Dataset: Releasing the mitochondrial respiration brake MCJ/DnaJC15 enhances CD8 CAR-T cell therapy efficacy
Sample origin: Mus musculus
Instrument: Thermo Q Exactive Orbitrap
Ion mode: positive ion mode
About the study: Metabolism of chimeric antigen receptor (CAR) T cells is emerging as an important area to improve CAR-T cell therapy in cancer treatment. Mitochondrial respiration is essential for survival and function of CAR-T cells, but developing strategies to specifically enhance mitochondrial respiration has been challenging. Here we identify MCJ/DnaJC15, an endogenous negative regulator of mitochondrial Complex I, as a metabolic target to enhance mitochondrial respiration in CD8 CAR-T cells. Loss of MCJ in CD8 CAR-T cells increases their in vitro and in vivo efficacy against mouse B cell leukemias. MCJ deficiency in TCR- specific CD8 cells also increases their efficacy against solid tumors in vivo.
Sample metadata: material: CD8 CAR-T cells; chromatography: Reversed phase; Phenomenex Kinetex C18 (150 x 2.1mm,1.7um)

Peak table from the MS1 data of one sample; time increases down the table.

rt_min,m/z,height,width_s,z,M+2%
0.76,174.953,2.7e5,9,1,16
0.76,174.957,1.2e5,9,-,-
0.76,133.927,6.9e4,10,-,-
0.76,98.512,1.1e6,2,-,-
0.76,90.526,8.6e5,2,-,-
0.76,448.291,1.6e5,8,1,-
0.76,149.940,1.1e5,8,-,-
0.77,348.070,4.9e5,2,1,-
0.77,160.133,2.7e5,2,1,-
0.77,199.990,1.9e5,3,-,-
0.77,265.909,7.3e4,6,-,-
0.77,249.937,4.3e4,5,-,-
0.77,131.930,2.0e5,10,-,-
0.77,189.959,1.0e5,6,-,-
0.77,307.083,7.2e4,2,-,-
0.77,194.966,5.6e4,12,-,-
0.78,146.118,1.1e5,4,-,-
0.78,240.927,5.9e4,7,-,-
0.78,205.081,4.3e4,2,-,-
0.78,664.117,1.0e5,4,1,-
0.78,333.564,5.3e4,4,-,-
0.79,170.961,5.2e4,8,-,-
0.79,231.971,4.3e4,8,-,-
0.79,308.091,6.3e5,2,1,-
0.80,372.545,1.2e5,4,-,-
0.80,99.014,1.0e5,2,-,-
0.80,72.081,1.7e5,4,-,-
0.80,130.086,8.3e4,4,-,-
0.80,177.958,6.7e4,13,-,-
0.80,110.522,5.6e4,1,-,-
0.80,210.933,4.3e4,12,-,-
0.81,99.014,1.5e5,1,-,-
0.81,193.930,9.1e4,13,-,-
0.81,157.998,6.3e4,4,-,-
0.81,218.984,6.0e4,12,-,-
0.81,608.089,5.8e4,5,-,-
0.82,332.562,8.9e5,4,2,-
0.82,200.013,1.8e5,6,-,-
0.82,195.968,6.0e4,12,-,-
0.82,224.128,4.8e4,5,-,-
0.82,161.050,4.6e4,7,-,-
0.82,99.512,7.8e5,3,-,-
0.82,175.018,1.2e5,16,-,-
0.82,86.097,9.4e4,2,-,-
0.82,131.904,8.8e4,64,-,-
0.82,157.999,7.2e4,6,-,-
0.82,144.043,6.4e4,8,-,-
0.82,157.999,5.9e4,3,-,-
0.83,145.035,9.4e5,9,-,-
0.83,102.013,2.9e5,8,-,-
0.83,198.025,2.7e5,2,-,-
0.83,171.034,1.4e5,9,-,-
0.83,160.007,8.0e4,15,-,-
0.83,234.957,6.7e4,9,-,-
0.83,238.928,6.3e4,12,-,-
0.83,131.011,6.0e4,11,-,-
0.83,175.942,4.5e4,10,-,-
0.84,91.028,1.6e5,4,-,-
0.84,158.006,1.4e5,3,-,-
0.84,158.008,7.9e4,1,-,-
0.84,125.003,1.3e5,10,-,-
0.84,110.522,9.0e4,2,-,-
0.84,343.605,6.3e4,4,-,-
0.84,247.943,6.1e4,8,-,-
0.84,227.985,4.6e4,3,-,-
0.84,146.039,4.5e4,9,-,-
0.85,364.065,9.1e4,3,-,-
0.85,111.020,7.1e5,9,-,-
0.85,150.014,7.0e5,9,-,-
0.85,132.004,6.3e5,8,-,-
0.85,173.030,4.8e5,9,-,-
0.85,116.976,8.6e4,8,-,-
0.85,177.017,5.1e4,9,-,-
0.86,338.102,2.6e5,3,-,-
0.86,199.997,1.7e5,7,-,-
0.86,90.009,1.6e5,7,-,-
0.86,349.054,5.6e4,3,-,-
0.86,328.974,4.7e4,6,-,-
0.86,122.019,2.2e5,9,-,-
0.86,183.988,4.9e4,4,-,-
0.87,110.522,8.7e4,4,-,-
0.87,130.905,7.1e4,65,-,-
0.87,257.968,7.0e4,5,-,-
0.88,99.014,2.2e5,6,-,-
0.88,121.065,1.9e5,64,-,-
0.88,134.118,4.9e4,2,-,-
0.88,158.118,2.2e5,2,-,-
0.88,236.939,7.3e4,6,-,-
0.88,90.007,5.7e4,10,-,-
0.88,337.602,4.8e4,5,-,-
0.89,74.032,4.9e4,5,-,-
0.89,231.098,9.9e4,2,-,-
0.89,158.007,7.0e4,10,-,-
0.89,187.960,4.5e4,4,-,-
0.89,169.036,9.3e5,1,-,-
0.89,193.029,3.7e5,1,-,-
0.89,330.073,3.6e5,1,-,-
0.89,309.089,2.4e5,1,-,-
0.89,350.060,1.9e5,1,-,-
0.89,173.523,1.2e5,1,-,-
0.89,147.023,4.9e4,7,-,-
0.89,115.039,4.6e4,63,-,-
0.90,133.032,1.2e6,1,-,-
0.90,99.512,9.5e5,5,-,-
0.90,319.062,7.4e5,1,-,-
0.90,104.053,4.5e5,1,-,-
0.90,278.572,2.7e5,2,2,-
0.90,251.070,2.5e5,1,-,-
0.90,152.071,2.4e5,1,-,-
0.90,334.043,2.3e5,1,-,-
0.90,179.048,2.2e5,1,-,-
0.90,326.057,1.8e5,1,-,-
0.90,175.108,1.5e5,1,-,-
0.90,189.123,1.4e5,1,-,-
0.90,191.049,1.3e5,1,-,-
0.90,76.771,1.2e5,1,-,-
0.90,308.587,1.2e5,1,-,-
0.90,319.564,1.2e5,1,-,-
0.90,183.076,1.2e5,1,-,-
0.90,233.059,1.0e5,1,-,-
0.90,222.085,9.5e4,1,-,-
0.90,247.129,9.4e4,1,-,-
0.90,310.176,8.4e4,1,-,-
0.90,172.133,6.7e4,15,-,-
0.90,348.070,4.5e4,2,-,-
0.90,202.029,1.1e6,1,-,-
0.90,141.959,1.0e6,14,1,-
0.90,153.041,8.1e5,1,-,-
0.90,131.053,7.4e5,1,-,-
0.90,129.052,7.3e5,1,-,-
0.90,259.092,6.3e5,1,-,-
0.90,262.050,5.1e5,1,-,-
0.90,134.534,4.7e5,1,-,-
0.90,137.046,4.6e5,1,-,-
0.90,140.987,3.5e5,1,-,-
0.90,318.998,3.4e5,1,-,-
0.90,229.975,3.4e5,1,-,-
0.90,264.046,3.4e5,1,-,-
0.90,161.003,3.2e5,1,-,-
0.90,290.045,3.1e5,1,-,-
0.90,207.008,3.1e5,1,-,-
0.90,74.096,3.1e5,1,-,-
0.90,179.013,2.9e5,1,-,-
0.90,263.110,2.8e5,1,-,-
0.90,229.155,2.8e5,1,-,-
0.90,118.123,2.8e5,1,-,-
0.90,166.053,2.7e5,1,-,-
0.90,360.140,2.7e5,1,-,-
0.90,156.024,2.6e5,1,-,-
0.90,87.081,2.5e5,21,-,-
0.90,230.982,2.4e5,1,-,-
0.90,271.001,2.0e5,1,-,-
0.90,137.988,1.9e5,2,-,-
0.90,621.993,1.9e5,1,-,-
0.90,236.059,1.8e5,1,-,-
0.90,107.071,1.8e5,1,-,-
0.90,143.082,1.7e5,1,-,-
0.90,111.531,1.6e5,1,-,-
0.90,194.040,1.5e5,1,-,-
0.90,408.107,1.4e5,1,-,-
0.90,352.081,1.3e5,1,-,-
0.90,248.032,1.3e5,1,-,-
0.90,228.996,1.2e5,1,-,-
0.90,187.108,1.2e5,1,-,-
0.90,148.043,1.1e5,2,-,-
0.90,158.019,1.1e5,1,-,-
0.90,128.951,1.1e5,2,-,-
0.90,224.996,1.0e5,1,-,-
0.90,128.071,9.4e4,3,-,-
0.90,103.039,8.9e4,4,-,-
0.90,215.016,8.5e4,1,-,-
0.90,113.035,8.1e4,2,-,-
0.90,151.018,8.0e4,1,-,-
0.90,241.155,8.0e4,1,-,-
0.90,114.074,7.8e4,63,-,-
0.90,186.993,7.3e4,1,-,-
0.90,158.154,7.2e4,2,-,-
0.90,135.003,7.2e4,1,-,-
0.90,99.044,6.2e4,18,-,-
0.90,88.039,5.1e4,3,-,-
0.90,188.116,5.1e4,1,-,-
0.90,159.113,4.6e4,20,-,-
0.90,186.076,4.5e4,2,-,-
0.91,268.104,9.1e5,1,1,-
0.91,84.045,5.4e5,2,-,-
0.91,136.076,3.8e5,1,-,-
0.91,133.515,3.7e5,1,-,-
0.91,319.072,3.2e5,1,-,-
0.91,147.044,2.3e5,1,-,-
0.91,218.024,2.2e5,1,-,-
0.91,236.035,2.1e5,1,-,-
0.91,260.972,2.0e5,1,-,-
0.91,125.529,1.7e5,1,-,-
0.91,246.019,1.5e5,1,-,-
0.91,231.056,1.4e5,1,-,-
0.91,255.029,1.4e5,1,-,-
0.91,146.042,1.2e5,1,-,-
0.91,208.040,1.0e5,1,-,-
0.91,114.055,9.7e4,3,-,-
0.91,85.042,8.4e4,24,-,-
0.91,233.051,8.3e4,1,-,-
0.91,232.013,8.1e4,1,-,-
0.91,126.545,7.9e4,1,-,-
0.91,143.539,7.3e4,1,-,-
0.91,119.049,7.2e4,1,-,-
0.91,274.972,6.8e4,1,-,-
0.91,144.066,6.4e4,64,-,-
0.91,260.161,6.3e4,1,-,-
0.91,88.076,6.2e4,2,-,-
0.91,238.980,5.6e4,1,-,-
0.91,132.045,4.8e4,1,-,-
0.91,100.040,4.7e4,33,-,-
0.91,198.087,6.0e5,2,1,-
0.91,190.029,1.2e5,2,-,-
0.91,246.977,1.2e5,1,-,-
0.91,71.029,5.8e4,6,-,-
0.91,238.030,4.8e4,1,-,-
0.91,286.017,4.7e4,1,-,-
0.92,99.512,1.0e6,5,-,-
0.92,70.013,8.7e5,9,-,-
0.92,330.060,2.8e5,2,-,-
0.92,99.014,2.1e5,6,-,-
0.92,189.073,9.1e4,2,-,-
0.92,154.047,4.5e4,1,-,-
0.93,172.018,3.7e5,3,-,-
0.93,172.977,2.0e5,6,-,-
0.93,200.972,2.0e5,55,-,-
0.93,144.024,5.0e4,4,-,-
0.94,366.133,1.1e5,2,-,-
0.94,171.063,7.6e4,2,-,-
0.94,82.537,8.7e5,10,-,-
0.94,297.057,1.7e5,2,-,-
0.94,158.007,4.8e4,11,-,-
0.95,86.097,1.1e6,1,-,-
0.95,198.001,2.8e5,3,-,-
0.95,328.974,5.4e4,11,-,-
0.95,207.985,3.8e5,42,-,-
0.95,110.522,1.1e5,3,-,-
0.95,284.099,7.0e4,2,-,-
0.95,233.150,4.5e4,1,-,-
0.96,209.974,4.6e4,7,-,-
0.96,182.985,9.1e5,11,-,-
0.96,198.001,2.8e5,40,-,-
0.96,137.046,9.3e4,2,-,-
0.96,269.088,8.9e4,2,-,-
0.96,194.118,6.8e4,5,-,-
0.96,69.070,6.0e4,2,-,-
0.96,349.609,5.9e4,5,-,-
0.96,135.907,4.4e4,2,-,-
0.97,120.024,4.4e5,37,-,-
0.97,172.956,3.6e5,31,-,-
0.97,179.990,1.1e5,39,-,-
0.97,133.099,7.0e4,2,-,-
0.97,128.019,5.7e4,53,-,-
0.97,186.956,9.0e5,5,-,-
0.97,157.999,5.4e4,6,-,-
0.98,87.004,1.8e5,43,-,-
0.98,247.943,7.3e4,32,-,-
0.98,225.996,6.6e4,40,-,-
0.98,330.985,5.5e4,6,-,-
0.98,259.120,4.6e4,2,-,-
0.98,154.990,4.2e5,13,1,-
0.98,102.034,9.5e5,12,-,-
0.99,172.058,1.7e5,2,-,-
0.99,91.028,2.3e5,11,-,-
0.99,230.024,6.5e4,2,-,-
1.00,207.008,8.8e4,2,-,-
1.00,181.009,5.4e4,2,-,-
1.00,248.035,5.3e4,2,-,-
1.00,213.980,5.2e4,2,-,-
1.01,189.034,5.8e4,2,-,-
1.01,207.044,5.3e4,2,-,-
1.01,124.039,5.5e4,22,-,-
1.02,133.099,8.7e4,2,-,-
1.02,253.216,5.5e4,67,-,-
1.02,186.956,9.0e5,5,-,-
1.02,238.928,4.6e4,13,-,-
1.03,130.008,1.0e6,35,-,-
1.03,250.074,6.9e4,2,-,-
1.03,323.069,6.1e4,2,-,-
1.03,142.962,4.3e4,33,-,-
1.03,157.999,4.6e4,3,-,-
1.03,234.957,4.6e4,20,-,-
1.04,202.078,8.4e5,12,-,-
1.04,229.155,6.7e4,2,-,-
1.04,74.060,4.6e4,4,-,-
1.04,182.079,7.8e4,2,-,-
1.05,218.139,4.2e5,2,1,-
1.06,74.531,5.9e4,21,-,-
1.06,262.165,4.8e4,2,-,-
1.06,157.999,4.3e4,4,-,-
1.07,111.020,9.0e5,11,-,-
1.07,143.040,8.7e5,36,-,-
1.07,384.089,8.1e5,2,1,9
1.07,162.998,9.9e4,45,-,-
1.07,91.028,2.2e5,40,-,-
1.07,110.542,1.8e5,54,-,-
1.07,220.064,1.5e5,2,-,-
1.08,203.139,6.9e4,2,-,-
1.09,189.123,4.7e4,2,-,-
1.09,156.966,1.7e5,50,-,-
1.09,168.123,8.3e4,2,-,-
1.09,196.154,5.2e4,2,-,-
1.10,151.097,5.1e5,2,1,-
1.10,459.209,2.8e5,2,1,-
1.10,343.605,7.1e4,14,-,-
1.10,235.049,6.8e4,2,-,-
1.10,90.507,4.8e5,13,-,-
1.10,157.998,4.4e4,4,-,-
1.11,186.956,8.4e5,6,-,-
1.11,118.528,2.1e5,36,-,-
1.11,109.023,1.1e5,35,-,-
1.11,159.962,6.4e4,56,-,-
1.12,110.522,1.5e5,26,-,-
1.12,190.993,4.8e4,49,-,-
1.12,294.610,4.5e4,2,-,-
1.12,94.045,4.9e5,18,-,-
1.12,160.076,3.1e5,2,1,-
1.12,131.974,1.6e5,43,-,-
1.12,177.102,8.3e4,2,-,-
1.12,88.509,2.3e5,36,-,-
1.13,68.994,1.4e5,31,-,-
1.13,194.042,1.2e5,2,-,-
1.13,196.038,1.0e5,2,-,-
1.13,206.022,9.3e4,2,-,-
1.13,232.022,5.0e4,2,-,-
1.14,204.027,3.2e5,2,-,-
1.14,232.980,2.4e5,2,-,-
1.14,97.515,2.3e5,41,-,-
1.14,176.032,1.5e5,2,-,-
1.14,178.027,7.4e4,2,-,-
1.14,209.006,7.4e4,2,-,-
1.14,254.009,6.7e4,2,-,-
1.14,217.957,5.8e4,2,-,-
1.14,102.553,5.1e4,46,-,-
1.17,70.013,8.8e5,18,-,-
1.17,83.038,1.1e5,18,-,-
1.18,282.910,5.0e4,33,-,-
1.19,130.967,3.0e5,56,-,-
1.19,111.020,8.4e5,1,-,-
1.19,247.167,1.5e5,3,1,-
1.19,183.988,6.1e4,35,-,-
1.19,181.986,5.6e4,36,-,-
1.20,100.112,5.1e5,1,1,-
1.21,217.155,8.0e4,3,-,-
1.21,337.602,5.6e4,15,-,-
1.21,102.034,1.2e6,17,-,-
1.21,199.988,3.7e5,53,-,-
1.21,166.097,4.7e4,2,-,-
1.21,223.013,4.4e4,36,-,-
1.21,180.990,7.9e4,41,-,-
1.22,113.964,9.6e5,44,-,-
1.22,125.986,5.4e5,61,-,-
1.22,171.993,4.0e5,49,-,-
1.23,99.034,5.2e4,10,-,-
1.24,111.020,8.8e5,3,-,-
1.25,355.612,5.9e4,9,-,-
1.25,112.528,5.2e4,23,-,-
1.25,202.078,8.1e5,9,-,-
1.26,90.028,5.0e4,14,-,-
1.26,139.963,6.6e4,42,-,-
1.26,104.542,4.3e4,42,-,-
1.27,99.014,2.7e5,28,-,-
1.28,154.990,5.1e5,31,-,-
1.28,145.035,8.3e5,37,-,-
1.28,367.150,1.1e5,3,-,-
1.29,77.999,2.0e5,40,-,-
1.29,90.009,2.6e5,35,-,-
1.31,111.969,6.3e4,37,-,-
1.31,182.985,1.0e6,21,-,-
1.31,73.532,5.7e5,51,-,-
1.31,257.968,1.0e5,43,-,-
1.32,209.981,5.5e4,40,-,-
1.32,97.992,5.0e4,50,-,-
1.33,82.537,1.1e6,49,-,-
1.33,141.959,1.0e6,30,-,-
1.35,92.522,7.5e4,54,-,-
1.36,249.939,4.3e4,32,-,-
1.37,150.014,5.8e5,35,-,-
1.37,84.081,1.7e5,8,-,-
1.38,199.997,2.2e5,42,-,-
1.38,143.997,1.2e5,61,-,-
1.38,70.013,9.0e5,8,-,-
1.39,182.985,1.0e6,12,-,-
1.39,159.969,2.7e5,43,-,-
1.39,167.013,2.6e5,61,-,-
1.39,147.031,5.9e4,40,-,-
1.40,159.965,8.7e4,50,-,-
1.40,151.035,1.7e5,59,-,-
1.41,124.039,4.8e4,41,-,-
1.41,120.081,8.7e5,3,1,-
1.42,99.512,1.0e6,13,-,-
1.42,148.977,1.9e5,56,-,-
1.42,114.972,1.5e5,56,-,-
1.42,157.084,7.2e4,3,-,-
1.42,149.060,5.9e4,3,-,-
1.43,99.531,2.9e5,56,-,-
1.43,82.022,1.5e5,40,-,-
1.43,380.149,1.1e5,4,1,-
1.43,104.009,4.4e4,26,-,-
